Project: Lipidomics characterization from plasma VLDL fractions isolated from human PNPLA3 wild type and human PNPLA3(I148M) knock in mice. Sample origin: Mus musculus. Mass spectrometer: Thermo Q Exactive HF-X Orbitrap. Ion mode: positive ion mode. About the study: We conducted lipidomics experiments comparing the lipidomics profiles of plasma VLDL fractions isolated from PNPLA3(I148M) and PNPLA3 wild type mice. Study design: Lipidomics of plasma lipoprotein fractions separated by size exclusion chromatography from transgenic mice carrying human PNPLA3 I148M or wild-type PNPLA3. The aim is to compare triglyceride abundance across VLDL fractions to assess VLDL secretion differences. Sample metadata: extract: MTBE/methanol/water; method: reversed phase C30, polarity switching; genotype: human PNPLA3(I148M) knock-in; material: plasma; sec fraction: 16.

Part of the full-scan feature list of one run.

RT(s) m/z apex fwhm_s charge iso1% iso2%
1320 222.171 1.6e5 24 - - -
1320 354.285 1.4e5 11 - - -
1321 257.136 1.5e5 19 - - -
1322 344.176 3.5e5 88 - - -
1322 341.157 2.0e5 64 - - -
1322 245.136 1.4e5 15 - - -
1323 409.312 3.7e5 62 - - -
1323 743.678 2.6e5 65 - - -
1323 466.377 2.1e5 30 - - -
1323 452.358 1.9e5 50 - - -
1323 381.340 1.9e5 7 - - -
1323 267.143 1.6e5 8 - - -
1323 217.120 1.5e5 13 - - -
1323 240.153 1.5e5 12 - - -
1323 496.385 1.5e5 59 - - -
1323 757.693 1.2e5 9 - - -
1324 886.823 3.3e5 4 1 64 -
1324 343.246 1.6e5 24 - - -
1324 859.761 1.4e5 12 - - -
1324 295.151 1.3e5 9 - - -
1324 429.319 1.1e5 3 - - -
1325 962.825 2.4e5 4 - - -
1325 942.849 2.3e5 19 - - -
1325 667.662 1.6e5 13 - - -
1326 215.125 4.5e5 68 - - -
1326 363.310 2.8e5 218 - - -
1326 961.818 2.4e5 4 - - -
1326 283.187 2.0e5 18 - - -
1326 212.159 1.8e5 5 - - -
1326 357.152 1.6e5 14 - - -
1326 547.289 1.4e5 13 - - -
1326 254.161 1.2e5 6 - - -
1327 936.844 4.4e5 5 1 64 -
1327 989.862 3.0e5 83 1 65 -
1327 645.666 2.6e5 77 - - -
1327 301.126 1.7e5 45 - - -
1327 214.180 1.6e5 25 - - -
1327 263.187 1.5e5 7 - - -
1327 421.365 1.4e5 5 - - -
1327 309.153 1.4e5 13 - - -
1327 256.227 1.2e5 5 - - -
1328 498.400 4.7e5 272 - - -
1328 1001.887 3.0e5 13 1 80 -
1328 224.820 1.7e5 10 - - -
1328 335.219 1.4e5 19 - - -
1328 228.146 1.3e5 17 - - -
1328 241.070 1.2e5 10 - - -
1328 935.804 4.7e5 7 - - -
1328 669.629 2.0e5 40 - - -
1328 518.260 1.9e5 46 - - -
1328 288.253 1.7e5 17 - - -
1329 745.756 1.5e5 8 - - -
1329 414.270 1.4e5 11 - - -
1329 238.116 1.1e5 13 - - -
1330 685.436 4.1e5 62 - - -
1330 378.321 1.9e5 42 - - -
1330 222.135 1.7e5 9 - - -
1330 477.478 1.5e5 34 - - -
1330 313.198 1.2e5 10 - - -
1331 213.196 4.7e5 223 - - -
1331 982.878 2.1e5 5 - - -
1331 787.687 2.0e5 18 - - -
1331 453.325 1.7e5 19 - - -
1331 381.341 1.6e5 9 - - -
1331 798.720 1.5e5 11 - - -
1331 304.121 1.5e5 12 - - -
1331 245.161 1.4e5 11 - - -
1331 1071.061 1.4e5 6 - - -
1331 263.111 1.3e5 11 - - -
1331 311.183 1.3e5 13 - - -
1331 211.144 1.3e5 5 - - -
1331 248.112 1.2e5 7 - - -
1331 310.112 1.2e5 9 - - -
1331 218.108 1.1e5 8 - - -
1332 311.256 1.9e5 60 - - -
1332 549.482 1.1e5 6 - - -
1333 923.840 2.8e5 4 1 66 -
1333 744.675 2.1e5 58 - - -
1333 214.217 1.7e5 11 - - -
1333 255.218 1.7e5 22 - - -
1333 735.638 1.4e5 21 - - -
1334 475.394 1.6e5 31 - - -
1335 327.178 1.8e5 52 - - -
1335 561.572 1.7e5 11 - - -
1335 311.145 1.4e5 6 - - -
1335 339.178 1.3e5 29 - - -
1336 407.335 1.5e5 24 - - -
1336 272.186 1.5e5 5 - - -
1336 288.253 1.3e5 4 - - -
1336 745.756 2.1e5 26 - - -
1336 739.704 1.8e5 60 - - -
1336 343.246 1.6e5 30 - - -
1336 325.260 1.6e5 10 - - -
1337 279.158 1.6e5 16 - - -
1337 277.202 1.5e5 14 - - -
1337 365.192 1.4e5 11 - - -
1337 235.117 1.2e5 6 - - -
1338 886.823 2.2e5 3 - - -
1338 791.690 1.8e5 63 - - -
1338 209.165 1.6e5 15 - - -
1339 740.703 1.7e5 26 - - -
1339 309.154 1.5e5 7 - - -
1339 264.181 1.4e5 10 - - -
1340 278.160 2.1e5 50 - - -
1340 279.144 1.9e5 83 - - -
1340 258.156 1.9e5 7 - - -
1340 263.082 1.8e5 29 - - -
1340 787.689 1.6e5 5 - - -
1340 902.817 1.4e5 6 - - -
1340 600.469 1.3e5 6 - - -
1340 364.305 1.2e5 8 - - -
1340 226.155 1.2e5 7 - - -
1340 293.197 1.1e5 10 - - -
1341 350.266 4.2e5 68 - - -
1341 752.521 3.1e5 52 - - -
1341 425.287 1.9e5 61 - - -
1341 1021.098 1.6e5 12 - - -
1341 294.939 1.6e5 12 - - -
1341 244.140 1.5e5 5 - - -
1341 285.192 1.2e5 5 - - -
1341 286.134 1.1e5 7 - - -
1342 911.776 1.9e5 6 1 73 -
1342 213.087 1.7e5 13 - - -
1342 214.180 1.7e5 11 - - -
1342 946.873 1.5e5 4 - - -
1343 444.324 2.6e5 63 - - -
1343 801.494 1.5e5 16 - - -
1343 563.535 1.5e5 17 - - -
1344 751.633 2.5e5 82 - - -
1344 205.075 1.6e5 10 - - -
1344 1071.940 1.5e5 20 - - -
1344 591.566 1.4e5 10 - - -
1344 549.482 1.4e5 5 - - -
1344 310.112 1.3e5 8 - - -
1345 982.877 1.9e5 5 - - -
1345 224.150 1.7e5 5 - - -
1346 810.791 3.8e5 5 1 49 -
1346 867.780 2.8e5 5 1 47 -
1346 1003.902 2.7e5 6 1 69 -
1346 246.120 2.1e5 181 - - -
1346 265.127 2.1e5 57 - - -
1346 584.474 1.1e5 5 - - -
1347 517.257 4.7e5 85 - - -
1347 283.224 3.9e5 63 - - -
1347 266.173 3.2e5 83 - - -
1347 937.819 3.2e5 5 1 62 -
1347 761.671 2.5e5 60 - - -
1347 787.688 1.9e5 18 - - -
1347 409.372 1.3e5 7 - - -
1348 281.122 3.8e5 242 - - -
1348 207.085 3.3e5 86 - - -
1348 437.193 2.7e5 59 - - -
1348 323.183 1.6e5 5 - - -
1348 242.125 1.1e5 9 - - -
1349 421.365 1.8e5 5 - - -
1349 216.146 1.4e5 10 - - -
1349 245.136 1.2e5 11 - - -
1350 337.234 1.8e5 60 - - -
1350 232.166 1.4e5 12 - - -
1350 409.198 2.3e5 63 - - -
1350 977.886 2.0e5 7 - - -
1351 964.868 4.3e5 6 1 76 -
1351 956.865 2.0e5 4 - - -
1351 406.293 1.7e5 57 - - -
1351 372.280 1.7e5 18 - - -
1351 432.281 1.7e5 7 - - -
1351 325.260 1.4e5 11 - - -
1352 213.110 4.0e5 86 - - -
1352 911.807 2.5e5 6 - - -
1352 243.157 2.1e5 57 - - -
1352 248.112 2.0e5 24 - - -
1352 222.135 1.5e5 22 - - -
1352 263.111 1.4e5 12 - - -
1353 1007.864 3.7e5 85 - - -
1353 759.674 3.4e5 77 - - -
1353 231.120 2.1e5 52 - - -
1353 343.224 2.1e5 45 - - -
1353 483.272 2.1e5 62 - - -
1353 978.890 1.8e5 4 - - -
1353 1042.027 1.4e5 16 - - -
1353 293.197 1.3e5 12 - - -
1353 267.144 1.3e5 15 - - -
1353 214.217 1.2e5 6 - - -
1354 770.690 2.8e5 60 - - -
1354 272.186 1.7e5 16 - - -
1354 757.693 1.5e5 8 - - -
1354 701.730 1.3e5 7 - - -
1355 299.110 4.0e5 64 - - -
1355 443.183 3.8e5 87 - - -
1355 329.193 1.9e5 57 - - -
1355 993.068 1.6e5 19 - - -
1355 288.253 1.5e5 18 - - -
1355 241.070 1.5e5 25 - - -
1355 215.139 1.2e5 5 - - -
1356 709.614 4.6e5 63 - - -
1356 686.440 2.2e5 62 - - -
1356 658.510 2.1e5 13 - - -
1356 320.256 2.0e5 61 - - -
1356 453.398 1.8e5 50 - - -
1356 440.314 1.6e5 17 - - -
1357 1071.061 1.7e5 19 - - -
1357 335.978 1.7e5 38 - - -
1357 524.367 1.7e5 35 - - -
1357 293.209 1.4e5 12 - - -
1358 392.313 3.9e5 87 - - -
1358 331.209 1.9e5 40 - - -
1358 1043.030 1.5e5 11 - - -
1358 798.721 1.2e5 10 - - -
1358 227.100 3.5e5 88 - - -
1358 946.880 2.7e5 8 1 71 -
1358 740.577 2.3e5 10 - - -
1358 830.710 1.9e5 17 - - -
1358 267.157 1.9e5 63 - - -
1358 547.289 1.8e5 19 - - -
1358 829.799 1.4e5 7 - - -
1358 224.823 1.4e5 9 - - -
1358 396.356 1.3e5 13 - - -
1358 499.404 1.2e5 7 - - -
1359 1099.093 2.0e5 30 - - -
1359 385.293 1.9e5 11 - - -
1359 457.277 1.9e5 58 - - -
1359 205.075 1.3e5 6 - - -
1359 329.245 1.2e5 5 - - -
1360 215.079 4.5e5 64 - - -
1360 263.187 1.5e5 24 - - -
1360 293.172 1.3e5 5 - - -
1360 549.482 1.2e5 10 - - -
1361 341.266 3.9e5 87 - - -
1361 766.718 3.1e5 83 - - -
1361 551.241 2.7e5 61 - - -
1361 227.187 2.1e5 8 - - -
1362 942.885 2.7e5 4 1 57 -
1362 215.175 2.0e5 65 - - -
1362 202.144 1.9e5 84 - - -
1362 204.160 1.8e5 59 - - -
1362 765.720 1.6e5 33 - - -
1362 323.182 1.6e5 9 - - -
1363 323.145 1.9e5 62 - - -
1363 591.567 1.7e5 12 - - -
1363 341.230 1.6e5 10 - - -
1363 230.175 1.5e5 6 - - -
1364 309.153 1.6e5 27 - - -
1364 288.130 1.6e5 9 - - -
1365 920.865 4.8e5 9 1 60 -
1365 510.405 3.2e5 85 - - -
1365 914.853 1.9e5 4 - - -
1365 1071.939 1.7e5 12 - - -
1365 577.570 1.4e5 7 - - -
1365 258.156 1.2e5 14 - - -
1365 277.128 4.1e5 19 - - -
1365 521.505 3.4e5 167 - - -
1365 319.284 3.0e5 11 - - -
1365 294.155 2.6e5 110 - - -
1365 638.628 2.6e5 29 - - -
1365 279.158 2.5e5 25 - - -
1365 239.080 2.2e5 117 - - -
1365 266.196 2.1e5 79 - - -
1365 469.393 1.9e5 71 - - -
1365 673.697 1.9e5 65 - - -
1365 283.187 1.9e5 63 - - -
1365 291.254 1.7e5 76 - - -
1365 254.161 1.6e5 7 - - -
1365 245.117 1.5e5 9 - - -
1365 355.368 1.5e5 8 - - -
1366 713.656 4.5e5 9 - - -
1366 393.320 4.4e5 255 - - -
1366 278.269 4.0e5 11 - - -
1366 261.242 3.9e5 9 - - -
1366 211.181 3.8e5 14 - - -
1366 272.970 3.6e5 74 - - -
1366 268.102 3.4e5 106 - - -
1366 209.154 3.3e5 18 - - -
1366 438.336 3.1e5 11 - - -
1366 212.139 3.0e5 15 - - -
1366 717.725 2.7e5 5 - - -
1366 986.909 2.5e5 4 1 88 -
1366 384.347 2.5e5 22 - - -
1366 637.625 2.5e5 81 - - -
1366 371.315 2.4e5 7 - - -
1366 266.223 2.4e5 17 - - -
1366 248.187 2.4e5 71 - - -
1366 563.534 2.2e5 19 - - -
1366 353.324 2.2e5 7 - - -
1366 409.372 2.1e5 11 - - -
1366 221.226 2.1e5 5 - - -
1366 1127.122 2.1e5 4 - - -
1366 388.342 2.0e5 4 - - -
1366 251.125 1.9e5 17 - - -
1366 209.165 1.8e5 59 - - -
1366 238.191 1.6e5 5 - - -
1366 328.285 1.6e5 8 - - -
1366 267.115 1.4e5 5 - - -
1367 493.473 4.5e5 65 1 30 -
1367 723.512 4.1e5 7 1 46 -
1367 261.258 4.1e5 4 - - -
1367 729.657 4.0e5 104 1 59 -
1367 419.315 3.9e5 10 - - -
1367 332.149 3.5e5 9 - - -
1367 279.093 3.5e5 20 - - -
1367 658.651 3.5e5 6 - - -
1367 665.599 3.2e5 46 1 42 -
1367 995.987 3.0e5 4 1 81 -
1367 205.195 2.9e5 5 - - -
1367 829.798 2.8e5 6 - - -
1367 686.656 2.8e5 37 - - -
1367 245.226 2.7e5 5 - - -
1367 453.325 2.7e5 64 - - -
1367 537.506 2.3e5 11 - - -
1367 371.102 2.3e5 16 - - -
1367 214.180 2.3e5 92 - - -
1367 702.691 2.2e5 4 - - -
1367 285.257 2.2e5 4 - - -
1367 573.901 2.2e5 7 - - -
1367 255.218 2.2e5 27 - - -
1367 400.321 2.1e5 7 - - -
1367 217.120 2.0e5 48 - - -
1367 256.227 1.9e5 4 - - -
1367 329.245 1.8e5 7 - - -
1367 272.186 1.7e5 21 - - -
1367 285.192 1.5e5 16 - - -
1367 208.144 1.2e5 9 - - -
1368 265.091 4.1e5 239 - - -
1368 669.634 4.0e5 8 - - -
1368 219.086 3.6e5 12 - - -
1368 684.612 3.4e5 44 - - -
1368 313.287 3.0e5 4 - - -
1368 310.310 2.7e5 9 - - -
1368 509.475 2.7e5 10 - - -
1368 288.253 2.4e5 11 - - -
1368 222.171 2.3e5 7 - - -
1368 450.337 2.2e5 6 - - -
1368 440.385 2.1e5 16 - - -
1368 533.541 2.1e5 70 - - -
1368 364.305 2.1e5 5 - - -
1368 267.207 1.9e5 10 - - -
1368 446.342 1.9e5 11 - - -
1368 263.187 1.6e5 18 - - -
1368 447.346 1.6e5 6 - - -
1369 270.243 4.8e5 90 - - -
1369 336.326 4.6e5 31 - - -
1369 227.212 4.2e5 27 - - -
1369 271.227 3.8e5 85 - - -
1369 315.123 2.1e5 3 - - -
1369 286.238 2.1e5 69 - - -
1369 306.300 2.0e5 7 - - -
1369 477.478 2.0e5 8 - - -
1369 452.358 1.9e5 50 - - -
1369 253.191 1.6e5 8 - - -
1369 549.539 1.6e5 32 - - -
1369 1000.902 1.5e5 10 - - -
1369 775.695 1.4e5 8 - - -
1369 470.395 1.4e5 7 - - -
1370 354.337 3.8e5 20 - - -
1370 338.217 3.6e5 9 - - -
1370 425.366 3.0e5 108 - - -
1370 265.202 2.3e5 64 - - -
1370 313.996 2.3e5 150 - - -
1370 361.033 2.0e5 11 - - -
1370 1126.121 1.9e5 88 - - -
1370 267.098 1.6e5 13 - - -
1370 335.978 1.4e5 13 - - -
1371 700.606 4.5e5 32 - - -
1371 297.122 4.0e5 194 - - -
1371 229.199 3.9e5 245 - - -
1371 350.298 3.3e5 129 - - -
1371 420.332 2.6e5 14 - - -
1371 1099.093 2.4e5 150 - - -
1371 408.332 2.0e5 106 - - -
1371 204.124 1.9e5 48 - - -
1371 279.144 1.6e5 21 - - -
1371 859.761 1.5e5 11 - - -
1371 242.125 1.4e5 7 - - -
1371 214.216 1.4e5 5 - - -
1372 751.518 4.6e5 149 - - -
1372 359.167 4.1e5 152 - - -
1372 409.255 3.7e5 26 - - -
1372 438.228 3.3e5 93 - - -
1372 321.264 2.2e5 29 - - -
1372 381.340 1.9e5 40 - - -
1372 496.385 1.6e5 29 - - -
1372 1012.925 1.3e5 3 - - -
1372 479.349 1.3e5 7 - - -
1372 263.223 1.2e5 7 - - -
1373 894.848 3.0e5 9 - - -
1373 261.196 2.0e5 63 - - -
1373 875.756 2.0e5 57 1 79 -
1373 565.557 1.9e5 4 - - -
1373 354.285 1.6e5 7 - - -
1373 453.398 1.5e5 10 - - -
1373 295.151 1.3e5 6 - - -
1373 946.881 2.0e5 9 - - -
1373 267.143 1.9e5 24 - - -
1373 288.130 1.7e5 59 - - -
1373 297.167 1.5e5 18 - - -
1373 228.146 1.5e5 4 - - -
1374 337.104 3.7e5 147 - - -
1374 748.524 3.2e5 52 - - -
1374 993.068 1.7e5 39 - - -
1374 992.902 1.6e5 4 - - -
1375 542.427 2.1e5 122 - - -
